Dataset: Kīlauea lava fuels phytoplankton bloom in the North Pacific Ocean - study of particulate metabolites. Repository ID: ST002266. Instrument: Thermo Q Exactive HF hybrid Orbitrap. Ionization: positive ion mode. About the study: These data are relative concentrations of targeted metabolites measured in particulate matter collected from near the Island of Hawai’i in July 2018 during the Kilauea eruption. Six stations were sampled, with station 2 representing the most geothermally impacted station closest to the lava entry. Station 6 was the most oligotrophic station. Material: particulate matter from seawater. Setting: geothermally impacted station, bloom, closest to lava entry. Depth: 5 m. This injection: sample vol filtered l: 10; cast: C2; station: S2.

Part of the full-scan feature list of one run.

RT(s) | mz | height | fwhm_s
235 | 109.1016 | 2.6e5 | 9
235 | 277.0684 | 1.7e5 | 5
235 | 300.1443 | 1.4e5 | 4
235 | 272.1129 | 5.0e4 | 4
235 | 214.1154 | 4.8e4 | 20
235 | 171.1014 | 3.8e4 | 5
236 | 170.1176 | 7.5e5 | 3
236 | 188.1282 | 4.5e5 | 4
236 | 210.1101 | 1.2e5 | 4
236 | 189.0597 | 6.8e4 | 20
236 | 119.0858 | 5.1e4 | 19
236 | 152.0165 | 4.7e4 | 4
236 | 142.1227 | 2.6e5 | 3
236 | 233.1860 | 2.4e5 | 3
236 | 124.1123 | 1.3e5 | 4
236 | 146.0601 | 1.0e5 | 4
236 | 125.0963 | 9.8e4 | 5
237 | 339.0687 | 2.2e5 | 135
237 | 157.0859 | 4.5e4 | 7
237 | 216.0961 | 1.4e5 | 14
237 | 213.2834 | 4.9e4 | 6
237 | 214.9002 | 4.8e4 | 6
237 | 292.0265 | 4.3e4 | 4
238 | 111.0206 | 5.1e5 | 14
238 | 227.1481 | 5.5e5 | 5
238 | 148.1059 | 1.7e5 | 5
239 | 226.1419 | 4.3e4 | 5
239 | 190.0582 | 4.1e4 | 13
239 | 120.0238 | 6.5e5 | 3
239 | 130.1592 | 6.8e4 | 6
239 | 99.0141 | 5.4e4 | 2
239 | 222.6111 | 4.7e4 | 2
239 | 317.0911 | 4.3e4 | 20
240 | 158.0029 | 7.6e5 | 22
240 | 124.0413 | 2.2e5 | 11
240 | 188.5634 | 1.8e5 | 1
240 | 123.0458 | 4.2e4 | 1
241 | 214.9004 | 4.1e4 | 5
241 | 213.2833 | 4.1e4 | 5
242 | 120.0238 | 6.2e5 | 12
242 | 418.2468 | 5.8e4 | 3
242 | 111.5219 | 4.0e4 | 4
242 | 188.5634 | 1.7e5 | 3
242 | 358.2702 | 4.4e4 | 3
242 | 222.6111 | 4.3e4 | 3
243 | 216.0964 | 1.1e5 | 22
244 | 111.0206 | 5.0e5 | 1
244 | 212.1184 | 8.8e4 | 4
244 | 148.1121 | 5.8e4 | 30
244 | 157.0860 | 4.2e4 | 10
245 | 119.0857 | 3.9e4 | 4
245 | 94.5460 | 1.3e5 | 15
245 | 99.0142 | 5.3e4 | 9
245 | 172.9963 | 4.7e4 | 26
245 | 214.0640 | 4.3e4 | 19
246 | 156.9907 | 2.1e5 | 6
246 | 111.0206 | 5.1e5 | 6
246 | 123.0457 | 3.8e4 | 5
247 | 260.1282 | 1.3e5 | 3
248 | 184.0641 | 5.2e4 | 3
248 | 199.0936 | 7.5e4 | 3
248 | 182.0670 | 2.0e5 | 3
248 | 481.2623 | 1.1e5 | 3
249 | 459.2803 | 1.7e5 | 3
249 | 504.3382 | 9.5e4 | 3
249 | 111.5379 | 4.5e4 | 1
249 | 188.5634 | 1.5e5 | 4
249 | 111.5222 | 4.6e4 | 7
250 | 279.1704 | 5.3e4 | 4
250 | 732.2587 | 5.5e4 | 5
250 | 366.6330 | 4.9e4 | 6
252 | 111.5219 | 4.5e4 | 4
252 | 112.0375 | 3.8e4 | 7
252 | 158.0029 | 7.4e5 | 2
252 | 157.0857 | 4.5e4 | 3
252 | 147.4409 | 4.1e4 | 3
253 | 222.6090 | 9.3e4 | 3
253 | 145.4334 | 9.2e4 | 2
253 | 123.0457 | 5.3e4 | 8
253 | 188.5634 | 1.6e5 | 1
253 | 195.0877 | 8.3e4 | 138
253 | 111.5378 | 4.6e4 | 2
253 | 145.0088 | 4.1e4 | 2
253 | 113.5177 | 3.9e4 | 3
253 | 124.0413 | 2.2e5 | 12
253 | 490.2859 | 1.4e5 | 3
253 | 108.0578 | 7.9e4 | 281
253 | 146.5214 | 5.1e4 | 3
253 | 99.0140 | 4.9e4 | 3
253 | 109.5244 | 4.4e4 | 7
253 | 591.3301 | 4.0e4 | 4
254 | 94.5460 | 1.3e5 | 8
254 | 176.9916 | 5.9e4 | 93
254 | 144.8531 | 5.8e4 | 3
254 | 155.9873 | 4.1e4 | 26
254 | 190.9829 | 3.9e4 | 5
254 | 120.0238 | 5.6e5 | 3
254 | 144.9935 | 2.6e5 | 3
254 | 146.9920 | 1.1e5 | 2
254 | 336.6768 | 8.5e4 | 4
